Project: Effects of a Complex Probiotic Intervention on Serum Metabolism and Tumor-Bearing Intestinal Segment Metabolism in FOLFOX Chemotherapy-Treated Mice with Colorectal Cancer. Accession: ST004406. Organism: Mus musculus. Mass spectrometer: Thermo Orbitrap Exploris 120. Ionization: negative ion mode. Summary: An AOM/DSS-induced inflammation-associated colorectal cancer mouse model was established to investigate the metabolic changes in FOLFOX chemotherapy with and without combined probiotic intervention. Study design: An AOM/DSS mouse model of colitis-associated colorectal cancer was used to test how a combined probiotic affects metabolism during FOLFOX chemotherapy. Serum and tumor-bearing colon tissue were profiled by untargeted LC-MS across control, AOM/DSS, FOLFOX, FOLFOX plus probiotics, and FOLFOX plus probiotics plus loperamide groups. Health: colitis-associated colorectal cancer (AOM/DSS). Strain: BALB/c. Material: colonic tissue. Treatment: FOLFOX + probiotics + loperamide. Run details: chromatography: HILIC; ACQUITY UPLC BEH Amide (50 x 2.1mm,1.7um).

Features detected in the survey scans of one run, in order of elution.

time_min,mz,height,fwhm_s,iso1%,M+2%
0.63,708.495,4.2e5,5,48,-
0.63,87.838,3.7e5,5,-,-
0.63,537.318,3.5e5,5,-,-
0.63,961.551,3.3e5,5,-,-
0.63,163.025,3.3e5,3,-,-
0.63,189.128,3.0e5,5,-,-
0.63,718.479,3.0e5,5,51,-
0.63,93.845,2.8e5,5,-,-
0.63,87.614,2.6e5,4,-,-
0.63,251.128,2.1e5,3,-,-
0.63,831.589,1.6e5,5,-,-
0.63,271.205,1.5e5,6,-,-
0.63,80.502,1.4e5,3,-,-
0.64,315.195,1.4e6,8,21,-
0.64,794.574,1.2e6,9,46,-
0.64,896.525,1.1e6,6,51,27
0.64,1074.733,1.1e6,5,70,39
0.64,339.056,9.2e5,3,-,-
0.64,941.579,7.9e5,7,64,-
0.64,233.117,7.8e5,5,-,-
0.64,85.171,6.9e5,7,-,-
0.64,300.038,6.4e5,9,-,-
0.64,972.575,5.5e5,5,-,-
0.64,84.723,5.3e5,6,-,-
0.64,202.090,4.5e5,5,-,-
0.64,1118.759,4.5e5,3,69,-
0.64,189.112,4.4e5,9,-,-
0.64,979.564,4.2e5,9,-,-
0.64,256.076,4.1e5,11,-,-
0.64,924.555,4.0e5,5,-,-
0.64,329.174,3.6e5,3,-,-
0.64,694.478,3.5e5,4,-,-
0.64,85.283,3.2e5,5,-,-
0.64,84.947,3.0e5,5,-,-
0.64,1114.728,2.4e5,3,-,-
0.64,84.835,2.3e5,5,-,-
0.64,93.622,2.1e5,5,-,-
0.64,242.056,2.0e5,5,-,-
0.64,87.949,1.9e5,3,-,-
0.64,696.493,1.8e5,5,-,-
0.64,703.439,1.7e5,3,-,-
0.64,389.189,1.5e5,5,-,-
0.65,533.287,1.4e6,7,27,-
0.65,698.510,1.4e6,7,45,-
0.65,179.034,1.1e6,10,-,-
0.65,353.233,1.0e6,11,27,-
0.65,940.557,1.0e6,8,-,-
0.65,955.566,8.3e5,8,-,-
0.65,307.094,7.8e5,3,-,-
0.65,535.302,6.4e5,7,33,-
0.65,802.597,6.3e5,7,51,-
0.65,847.577,5.2e5,14,-,-
0.65,387.192,4.2e5,9,-,-
0.65,736.490,3.7e5,7,45,-
0.65,946.560,3.7e5,9,-,-
0.65,454.225,3.2e5,4,-,-
0.65,760.488,3.1e5,7,69,-
0.65,82.057,3.0e5,7,-,-
0.65,173.081,2.0e5,8,-,-
0.66,981.580,5.7e5,7,54,41
0.66,329.232,3.2e5,7,-,-
0.66,416.228,3.1e5,5,-,-
0.66,980.553,2.7e5,8,-,-
0.66,91.066,2.5e5,7,-,-
0.68,804.611,1.1e6,7,44,-
0.68,814.558,9.2e5,8,48,-
0.68,101.060,6.9e5,4,-,-
0.68,90.731,5.9e5,8,-,-
0.68,90.955,5.2e5,7,-,-
0.68,125.060,3.6e5,3,-,-
0.68,324.217,3.4e5,5,-,-
0.68,974.591,3.2e5,14,-,-
0.68,889.554,2.8e5,4,-,-
0.68,239.128,1.9e5,7,-,-
0.69,119.036,5.7e5,4,-,-
0.69,263.043,3.2e5,3,-,-
0.69,87.045,2.4e5,5,-,-
0.69,446.237,1.9e5,3,-,-
0.69,138.970,1.8e5,32,-,-
0.69,807.586,1.4e5,3,-,-
0.70,953.548,1.2e6,8,62,-
0.70,929.549,1.1e6,7,53,-
0.70,525.232,9.1e5,7,28,-
0.70,931.571,7.9e5,9,-,-
0.70,383.242,7.4e5,5,-,-
0.70,157.086,6.1e5,12,-,-
0.70,956.556,5.2e5,5,-,-
0.70,481.255,4.0e5,20,-,-
0.70,891.571,3.9e5,6,-,-
0.70,804.568,3.3e5,8,63,-
0.70,90.842,2.8e5,7,-,-
0.70,966.576,2.8e5,14,-,-
0.70,518.273,2.7e5,10,-,-
0.70,505.255,2.2e5,6,-,-
0.70,990.586,2.2e5,10,-,-
0.70,890.540,2.1e5,6,-,-
0.70,672.495,2.0e5,5,-,-
0.70,131.993,2.0e5,21,-,-
0.70,105.979,1.8e5,4,-,-
0.70,312.071,1.7e5,6,-,-
0.70,87.840,1.6e5,5,-,-
0.71,131.071,1.4e6,9,-,-
0.71,821.561,1.4e6,10,44,13
0.71,819.548,1.2e6,10,50,-
0.71,716.520,1.1e6,9,44,-
0.71,498.287,1.0e6,13,-,-
0.71,187.133,6.8e5,7,-,-
0.71,933.586,6.7e5,10,-,-
0.71,180.033,6.5e5,7,-,-
0.71,793.534,5.0e5,9,-,-
0.71,916.553,4.7e5,7,-,-
0.71,934.576,4.3e5,5,-,-
0.71,350.144,3.7e5,5,-,-
0.71,294.045,3.5e5,7,-,-
0.71,133.050,3.5e5,7,-,-
0.71,114.936,3.1e5,28,-,-
0.71,397.258,3.1e5,10,-,-
0.71,932.552,3.1e5,6,-,-
0.71,702.537,2.9e5,9,-,-
0.71,634.865,2.0e5,5,-,-
0.71,229.012,2.0e5,11,-,-
0.71,88.064,1.8e5,6,-,-
0.71,918.573,1.7e5,7,-,-
0.71,262.069,1.6e5,11,-,-
0.71,277.019,1.4e5,4,-,-
0.72,151.060,1.4e6,5,-,-
0.72,543.241,4.9e5,9,27,-
0.72,315.082,4.3e5,3,-,-
0.72,367.098,4.0e5,3,-,-
0.72,700.331,3.2e5,6,-,-
0.72,311.167,3.2e5,25,-,-
0.72,439.232,2.8e5,3,-,-
0.72,163.112,2.6e5,4,-,-
0.72,370.076,2.5e5,6,-,-
0.72,123.901,2.4e5,40,-,-
0.72,401.082,2.2e5,5,-,-
0.72,381.125,2.2e5,5,-,-
0.72,254.219,1.9e5,25,-,-
0.72,236.104,1.5e5,5,-,-
0.73,511.302,1.6e6,14,26,-
0.73,225.112,1.4e6,5,13,-
0.73,778.555,3.7e5,5,52,-
0.73,494.272,2.9e5,9,50,-
0.73,846.576,2.5e5,9,-,-
0.73,712.489,2.0e5,8,-,-
0.73,190.024,1.9e5,15,-,-
0.73,776.578,1.9e5,3,-,-
0.73,418.109,1.7e5,4,-,-
0.73,116.934,1.7e5,28,-,-
0.73,297.065,1.7e5,5,-,-
0.73,190.050,1.4e5,20,-,-
0.73,446.274,1.3e5,4,-,-
0.74,205.028,9.2e5,25,-,-
0.74,949.612,7.0e5,8,52,20
0.74,795.545,6.6e5,9,44,-
0.74,948.587,5.3e5,11,-,-
0.74,921.581,2.9e5,7,-,-
0.74,97.040,2.7e5,26,-,-
0.74,293.050,2.6e5,6,-,-
0.74,322.113,2.6e5,6,-,-
0.74,472.289,2.5e5,7,-,-
0.74,417.138,2.4e5,6,-,-
0.74,260.040,2.3e5,6,-,-
0.74,279.079,2.2e5,6,-,-
0.74,973.609,1.9e5,7,-,-
0.74,399.128,1.8e5,7,-,-
0.74,183.102,1.8e5,7,-,-
0.74,892.554,1.7e5,11,-,-
0.75,764.545,6.9e5,7,41,-
0.75,947.598,6.5e5,8,-,-
0.75,416.154,4.5e5,6,-,-
0.75,701.311,4.2e5,13,41,-
0.75,433.217,3.6e5,4,-,-
0.75,306.082,3.3e5,10,-,-
0.75,906.567,3.1e5,11,89,-
0.75,904.555,3.0e5,7,-,-
0.75,338.053,2.8e5,10,-,-
0.75,484.217,2.3e5,12,-,-
0.75,698.313,2.3e5,6,-,-
0.75,922.572,2.0e5,11,-,-
0.75,91.055,2.0e5,15,-,-
0.75,992.602,1.7e5,14,-,-
0.75,296.991,1.6e5,10,-,-
0.75,289.066,1.6e5,9,-,-
0.76,118.014,1.5e6,20,-,-
0.76,130.014,1.0e6,19,-,-
0.76,172.024,8.8e5,9,-,-
0.76,183.015,6.7e5,19,-,-
0.76,162.040,6.1e5,14,-,-
0.76,320.097,6.0e5,9,-,-
0.76,905.550,4.8e5,10,-,-
0.76,923.595,4.2e5,7,56,-
0.76,87.011,3.9e5,7,-,-
0.76,280.066,2.7e5,9,-,-
0.76,971.597,2.3e5,7,-,-
0.76,74.024,1.9e5,19,-,-
0.76,380.045,1.7e5,9,-,-
0.76,168.999,1.7e5,22,-,-
0.76,295.030,1.6e5,11,-,-
0.78,250.056,1.3e6,12,-,-
